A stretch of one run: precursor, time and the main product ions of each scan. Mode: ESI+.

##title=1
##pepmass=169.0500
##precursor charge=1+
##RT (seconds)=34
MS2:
82.0139|278
86.9927|312
100.0243|1897
105.0032|912
110.0086|708
118.0349|1355
123.0138|218
128.0192|9999
136.0454|405
146.0298|3125
151.0352|287
164.0403|309

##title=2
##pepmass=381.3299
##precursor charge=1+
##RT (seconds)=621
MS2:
95.0162|102
109.1016|50
113.0166|169
129.0479|1222
131.0274|294
145.0429|1808
147.0220|93
347.2885|283
363.3192|706
365.2997|464
381.3305|9999

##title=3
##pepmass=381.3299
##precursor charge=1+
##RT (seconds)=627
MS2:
95.0161|94
113.0165|92
129.0479|1311
131.0273|248
145.0430|1964
147.0220|143
345.2734|56
347.2885|277
363.3201|672
365.3000|411
381.3300|9999

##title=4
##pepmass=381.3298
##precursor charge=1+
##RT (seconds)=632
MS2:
95.0157|62
105.0697|73
109.1016|63
113.0167|157
129.0479|1527
131.0270|235
145.0428|1781
147.0222|206
161.1320|54
288.8680|51
347.2874|227
363.3192|698
365.2985|255
381.3298|9999

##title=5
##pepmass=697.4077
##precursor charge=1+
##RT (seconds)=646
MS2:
76.9095|158
134.0699|267
177.0885|1262
177.7852|210
184.0728|836
273.1455|1952
274.1506|250
311.2924|219
353.2073|395
382.2111|754
465.2721|192
483.2839|761
538.1671|218
543.3051|1322
548.2759|188
637.3801|1084
680.7790|215
697.4049|9999

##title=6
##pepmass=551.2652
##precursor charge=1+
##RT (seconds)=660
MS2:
119.9056|110
274.0982|108
421.2023|190
422.2115|244
447.2229|103
449.1984|171
451.2500|432
451.4904|109
461.2261|349
463.2130|505
464.2261|142
477.2322|154
478.1967|126
479.2437|1752
491.2080|127
505.2204|1411
506.2331|1162
507.2395|659
523.2374|553
533.2417|221
534.2275|138
551.2576|9999

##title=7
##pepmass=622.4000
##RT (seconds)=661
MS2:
77.9017|217
109.0659|269
202.1618|251
306.3758|307
343.1696|296
472.2858|299
486.2434|1315
487.2147|1365
490.2444|284
491.2474|1163
506.2646|336
516.2542|1383
519.2773|519
531.2365|578
560.2426|5551
563.2652|531
564.3519|5556
577.2800|1445
578.2904|308
591.2606|445
622.3955|9999

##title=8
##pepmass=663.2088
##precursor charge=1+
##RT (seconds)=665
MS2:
116.1305|590
120.0168|488
131.9508|518
262.1710|493
452.2233|507
487.2142|608
515.2102|831
516.2149|5366
531.1990|1883
532.2107|1830
541.1887|2184
542.1944|1831
551.3325|606
576.2015|5615
603.1870|1078
636.1340|620
663.2097|9999

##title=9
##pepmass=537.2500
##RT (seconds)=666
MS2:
281.2949|2451
282.2789|6791
299.3054|1921
409.2385|217
437.2345|187
481.2604|163
509.2549|1072
537.2497|9999

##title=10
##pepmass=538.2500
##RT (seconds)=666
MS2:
76.0396|198
84.9627|190
95.0158|201
121.8955|217
172.1834|209
281.2951|2224
282.2759|6987
282.3047|720
283.2823|8149
299.3039|881
300.3082|1490
322.1158|261
348.2325|271
410.2435|221
510.2574|1343
520.5064|278
538.2537|9999

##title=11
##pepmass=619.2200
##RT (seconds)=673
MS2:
442.2175|187
443.2264|1394
457.2048|1719
470.2099|614
471.2186|2259
472.1570|269
472.2259|8359
473.1977|731
474.2056|202
483.1816|604
486.2049|196
487.2137|2632
488.2209|2424
497.1975|2834
498.2060|1990
499.2148|590
514.1975|290
515.2120|1033
532.2110|7509
559.1962|1096
575.2299|282
619.2199|9999

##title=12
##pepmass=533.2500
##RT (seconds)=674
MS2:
105.0005|501
106.9963|478
487.2507|333
500.2198|1164
505.2623|466
515.2445|7865
524.2483|383
533.2557|9999

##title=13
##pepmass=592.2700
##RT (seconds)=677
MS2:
91.9246|175
164.1166|126
248.1070|144
267.1939|131
283.2421|146
313.1568|134
459.2172|3637
460.2260|887
461.2354|552
491.2476|195
492.2463|169
517.2231|203
519.2380|857
520.2495|165
532.2477|693
533.2552|2394
553.7207|146
556.7912|149
592.2680|9999

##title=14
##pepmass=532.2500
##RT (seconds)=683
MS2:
459.2616|254
461.1944|1161
471.2202|202
473.2349|251
475.2110|1138
476.2194|3606
485.1928|527
486.2444|187
487.2502|783
488.2551|215
489.2288|493
499.2132|3164
503.2466|269
504.2519|2037
513.2306|325
514.2363|8935
515.2441|1027
517.2243|229
532.2459|9999

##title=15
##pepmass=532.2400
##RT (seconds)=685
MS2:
459.2569|290
461.1917|902
470.2448|197
473.2367|255
475.2119|1122
476.2195|3322
484.1871|267
485.1916|493
486.2398|234
487.2505|867
489.2280|428
499.2128|3774
503.2504|246
504.2519|1395
513.2292|387
514.2359|9789
515.2444|1097
517.2222|295
532.2452|9999

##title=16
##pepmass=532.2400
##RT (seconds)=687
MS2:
461.1950|357
475.2112|549
476.2169|1065
485.1960|162
487.2508|138
489.2240|742
499.2122|1329
503.2451|162
504.2484|5732
514.2346|4577
515.2433|335
532.2440|9999

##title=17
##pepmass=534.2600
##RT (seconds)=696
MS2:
433.2393|2036
434.2472|221
446.2070|113
447.2173|1693
461.2338|4960
462.2392|395
504.2486|141
519.2393|784
534.2624|9999

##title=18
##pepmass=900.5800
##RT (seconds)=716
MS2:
485.2352|669
486.2415|521
487.2122|4504
489.2256|651
491.2426|2009
503.2432|2695
515.2433|1694
516.2513|2488
519.2723|832
531.2372|1918
549.2489|2751
559.2350|747
560.2404|2066
561.2496|750
563.2635|612
577.2788|2164
578.2892|702
591.2591|945
622.2805|724
749.4739|611
838.5381|2927
900.5751|9999

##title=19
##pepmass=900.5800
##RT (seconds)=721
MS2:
485.2323|835
486.2424|2445
487.2118|7411
489.2319|1792
491.2433|3628
503.2463|6113
505.2574|816
515.2440|1854
516.2515|2688
531.2377|3393
549.2491|1110
550.2532|820
560.2407|2079
561.2493|1918
563.2643|1149
577.2811|3169
578.2893|1050
591.2607|1128
621.2679|925
622.2792|1130
838.5392|3025
900.5783|9999

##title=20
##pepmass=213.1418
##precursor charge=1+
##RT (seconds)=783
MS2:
88.0760|95
95.0159|125
113.0164|196
129.0480|2065
131.0272|530
145.0430|3488
147.0221|365
179.1001|660
195.1314|1847
197.1106|1042
213.1420|9999

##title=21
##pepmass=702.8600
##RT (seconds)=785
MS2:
90.9767|3418
158.9643|4658
226.9518|9999
294.9385|519
362.9268|1916
430.9140|477

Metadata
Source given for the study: environmental samples
Acquired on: Q Exactive
Method: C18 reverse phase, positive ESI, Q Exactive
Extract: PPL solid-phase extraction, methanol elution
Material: seawater dissolved organic matter
Title: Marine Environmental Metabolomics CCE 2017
